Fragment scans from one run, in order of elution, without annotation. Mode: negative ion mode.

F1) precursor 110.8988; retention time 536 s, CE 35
strong (>30%): 50.1241 59.6011 60.5105 60.6555 80.2410

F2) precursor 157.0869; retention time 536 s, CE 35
strong (>30%): 59.0135

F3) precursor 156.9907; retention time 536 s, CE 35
strong (>30%): 59.0135

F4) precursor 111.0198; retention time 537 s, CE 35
strong (>30%): 50.6301 67.9382 111.0194
medium (5-30%): 58.6953 66.7665 71.4219 79.1325 85.3493 96.1148 99.5436

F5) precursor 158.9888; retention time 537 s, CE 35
strong (>30%): 59.0135
weak (<5%): 60.0167 61.0176

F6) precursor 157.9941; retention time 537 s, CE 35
strong (>30%): 59.0135
medium (5-30%): 60.0169

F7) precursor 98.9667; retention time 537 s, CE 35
strong (>30%): 59.0136 60.9926
medium (5-30%): 68.0928 75.8754 76.8932

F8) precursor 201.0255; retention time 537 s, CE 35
strong (>30%): 59.0135 173.5534
medium (5-30%): 50.2306 62.4254 135.1054 137.3920 150.7893 188.2478

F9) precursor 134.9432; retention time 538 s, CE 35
strong (>30%): 59.0134 81.1013 87.9098 99.9253 113.9483

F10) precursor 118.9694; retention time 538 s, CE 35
strong (>30%): 59.0135

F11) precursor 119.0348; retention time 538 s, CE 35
strong (>30%): 59.0135

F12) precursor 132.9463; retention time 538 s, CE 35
strong (>30%): 59.0135 71.0134 115.0031
medium (5-30%): 72.9928

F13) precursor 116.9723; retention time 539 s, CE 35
strong (>30%): 59.0134 64.9305 73.0290 93.0382

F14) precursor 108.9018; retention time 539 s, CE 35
strong (>30%): 52.9062 64.5934 75.9066 85.1069 102.3073 103.7246 105.5297

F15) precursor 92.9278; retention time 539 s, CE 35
strong (>30%): 59.0133 65.0140 85.8944

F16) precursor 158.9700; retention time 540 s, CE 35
strong (>30%): 59.0135
weak (<5%): 60.0168 61.0177

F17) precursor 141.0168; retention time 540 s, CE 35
strong (>30%): 59.0135

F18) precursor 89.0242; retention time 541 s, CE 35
strong (>30%): 51.6660 52.3957 65.7168 73.2222 83.0627 89.0239

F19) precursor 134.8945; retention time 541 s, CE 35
strong (>30%): 59.0134 134.8940
medium (5-30%): 58.0306 86.9320 99.9252

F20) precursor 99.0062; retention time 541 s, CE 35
strong (>30%): 52.8154 59.0134 60.9926
medium (5-30%): 55.4421

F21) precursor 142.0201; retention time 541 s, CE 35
strong (>30%): 59.0135
medium (5-30%): 60.0168
weak (<5%): 63.0959 65.9153

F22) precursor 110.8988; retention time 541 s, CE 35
strong (>30%): 50.8227 52.9544 60.4953 69.2708 94.9006 105.4102

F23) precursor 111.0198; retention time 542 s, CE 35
strong (>30%): 72.0058 93.0382 95.9985 111.0195

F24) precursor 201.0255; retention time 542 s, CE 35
strong (>30%): 59.0135
medium (5-30%): 52.0575 91.8852 99.0241 99.0536 101.9632 163.9304

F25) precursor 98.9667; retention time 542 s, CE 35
strong (>30%): 59.0133 60.9926
medium (5-30%): 63.2663 63.5039 68.9707 75.3885 76.2649 81.4799 94.5464

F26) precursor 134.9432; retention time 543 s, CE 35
strong (>30%): 58.0892 59.0134 99.9252

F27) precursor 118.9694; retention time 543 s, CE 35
strong (>30%): 59.0135

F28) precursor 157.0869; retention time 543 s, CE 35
strong (>30%): 59.0135

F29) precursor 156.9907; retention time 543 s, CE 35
strong (>30%): 59.0135

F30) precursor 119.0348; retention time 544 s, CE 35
strong (>30%): 59.0135

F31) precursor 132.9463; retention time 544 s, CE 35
strong (>30%): 59.0135 71.0133 115.0031
medium (5-30%): 77.0320

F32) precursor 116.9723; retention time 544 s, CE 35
strong (>30%): 59.0134 73.0291 99.9254
medium (5-30%): 84.0586 88.9061

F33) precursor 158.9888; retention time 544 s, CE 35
strong (>30%): 59.0135
weak (<5%): 60.0167 61.0177

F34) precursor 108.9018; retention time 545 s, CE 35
strong (>30%): 55.9127 60.0613 64.9830 94.9899 99.0480

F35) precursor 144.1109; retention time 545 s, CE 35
strong (>30%): 50.8029 61.9879 62.2955 104.2673 140.8074 144.1104

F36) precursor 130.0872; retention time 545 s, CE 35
strong (>30%): 52.1522 69.2215 76.7925 81.6379 103.7197 109.9566 113.3243 124.3909 126.5315

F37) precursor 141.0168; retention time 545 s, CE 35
strong (>30%): 59.0135

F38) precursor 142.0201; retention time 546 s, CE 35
strong (>30%): 59.0135
medium (5-30%): 60.0169
weak (<5%): 51.5680 66.4375 67.7859 68.4372 69.4686 71.8286

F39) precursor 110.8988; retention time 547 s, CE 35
strong (>30%): 67.9914 76.1881 83.8512 84.2902

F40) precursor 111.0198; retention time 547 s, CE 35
strong (>30%): 51.3431 52.3359 57.7679 64.0971 78.3607 91.2033 92.5726 97.8780 106.3132 111.0195

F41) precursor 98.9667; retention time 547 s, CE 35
strong (>30%): 59.0134 60.9926 92.9569
medium (5-30%): 51.0268 75.8793

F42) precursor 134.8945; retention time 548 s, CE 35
strong (>30%): 59.0135 99.9255 134.8939
medium (5-30%): 55.0575

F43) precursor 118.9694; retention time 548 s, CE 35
strong (>30%): 59.0135

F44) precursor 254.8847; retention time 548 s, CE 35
strong (>30%): 59.0135
medium (5-30%): 156.9902
weak (<5%): 57.9041 71.0815 116.9720

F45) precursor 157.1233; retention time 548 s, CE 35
strong (>30%): 59.0135

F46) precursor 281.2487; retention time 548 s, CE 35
strong (>30%): 59.0134 281.2494
medium (5-30%): 76.0803 93.9374 95.0331 100.8796 112.9423 146.8781 193.0749 229.9868

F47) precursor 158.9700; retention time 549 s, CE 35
strong (>30%): 59.0135
medium (5-30%): 61.0176
weak (<5%): 60.0167 60.9927 149.9974

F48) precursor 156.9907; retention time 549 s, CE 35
strong (>30%): 59.0135

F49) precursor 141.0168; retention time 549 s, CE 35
strong (>30%): 59.0135

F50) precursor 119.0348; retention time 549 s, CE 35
strong (>30%): 59.0135

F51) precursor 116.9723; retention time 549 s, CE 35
strong (>30%): 59.0133 73.0290 99.9253
medium (5-30%): 54.0128

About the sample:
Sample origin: Vibrio cholerae
MS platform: Thermo Fusion Orbitrap
Material: bacterial cells
Method: hilic neg
Strain: N16961 background
This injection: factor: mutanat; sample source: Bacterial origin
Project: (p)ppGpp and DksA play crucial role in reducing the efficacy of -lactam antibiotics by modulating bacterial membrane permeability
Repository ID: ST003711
